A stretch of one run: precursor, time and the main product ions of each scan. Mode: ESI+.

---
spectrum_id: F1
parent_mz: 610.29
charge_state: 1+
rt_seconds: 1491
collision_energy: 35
data:
  397.28: 1000
  448.30: 931
  449.24: 258
  398.38: 233
  577.34: 200
  195.09: 185
  436.21: 146
  365.33: 106
  368.29: 84
  236.25: 78

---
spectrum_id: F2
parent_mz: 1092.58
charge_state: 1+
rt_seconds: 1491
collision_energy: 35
data:
  581.29: 1000
  599.22: 986
  423.38: 977
  731.37: 474
  573.19: 401
  929.12: 349
  748.95: 338
  441.26: 291
  405.50: 251
  582.39: 244

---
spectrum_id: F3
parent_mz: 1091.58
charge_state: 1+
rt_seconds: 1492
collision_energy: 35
data:
  581.33: 1000
  423.49: 979
  599.27: 822
  731.19: 547
  573.04: 390
  748.93: 310
  929.26: 291
  441.25: 223
  405.42: 177
  555.35: 173

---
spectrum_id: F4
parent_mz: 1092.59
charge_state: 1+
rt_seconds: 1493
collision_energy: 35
data:
  581.35: 1000
  423.34: 991
  599.34: 884
  731.28: 569
  573.40: 496
  929.24: 354
  582.46: 278
  441.19: 271
  749.07: 250
  555.39: 221

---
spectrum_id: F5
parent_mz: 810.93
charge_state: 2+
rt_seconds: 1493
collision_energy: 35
data:
  736.66: 1000
  680.12: 609
  737.60: 235
  666.06: 199
  1164.57: 171
  722.72: 150
  788.56: 122
  681.08: 121
  1165.59: 119
  1221.63: 89

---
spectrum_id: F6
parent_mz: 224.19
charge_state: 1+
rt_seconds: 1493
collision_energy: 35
data:
  207.14: 1000
  208.15: 30

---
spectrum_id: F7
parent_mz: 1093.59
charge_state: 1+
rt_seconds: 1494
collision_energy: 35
data:
  423.38: 1000
  581.38: 908
  599.36: 789
  731.29: 536
  600.35: 379
  748.94: 378
  929.15: 366
  573.23: 339
  582.47: 308
  441.30: 285

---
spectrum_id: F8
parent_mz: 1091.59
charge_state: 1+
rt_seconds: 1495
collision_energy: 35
data:
  581.34: 1000
  423.34: 999
  599.26: 866
  929.17: 296
  731.19: 291
  441.31: 266
  573.27: 239
  748.82: 222
  555.27: 195
  405.46: 146

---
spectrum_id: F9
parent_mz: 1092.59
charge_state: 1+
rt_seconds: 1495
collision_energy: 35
data:
  423.35: 1000
  581.31: 943
  599.28: 802
  749.01: 334
  929.16: 329
  731.27: 321
  573.14: 316
  441.30: 278
  582.37: 230
  600.29: 188

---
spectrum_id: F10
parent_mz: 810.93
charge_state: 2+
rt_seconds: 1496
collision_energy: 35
data:
  736.63: 1000
  679.81: 457
  680.60: 360
  737.50: 283
  666.08: 245
  722.67: 205
  1164.55: 172
  1165.55: 126
  1221.60: 113
  788.68: 94

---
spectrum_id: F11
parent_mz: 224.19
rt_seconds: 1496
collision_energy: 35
data:
  207.15: 1000

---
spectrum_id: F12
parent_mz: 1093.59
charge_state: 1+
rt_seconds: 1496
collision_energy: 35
data:
  599.28: 1000
  423.39: 935
  581.32: 801
  600.31: 348
  582.31: 340
  929.14: 314
  441.32: 303
  749.04: 299
  405.40: 208
  424.49: 202

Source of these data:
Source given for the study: Glycine max
MS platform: LTQ-FT (Thermo Fisher Scientific)
Run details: organism: Glycine max; tissue: green seed; cultivar: Tanbakuro
Title: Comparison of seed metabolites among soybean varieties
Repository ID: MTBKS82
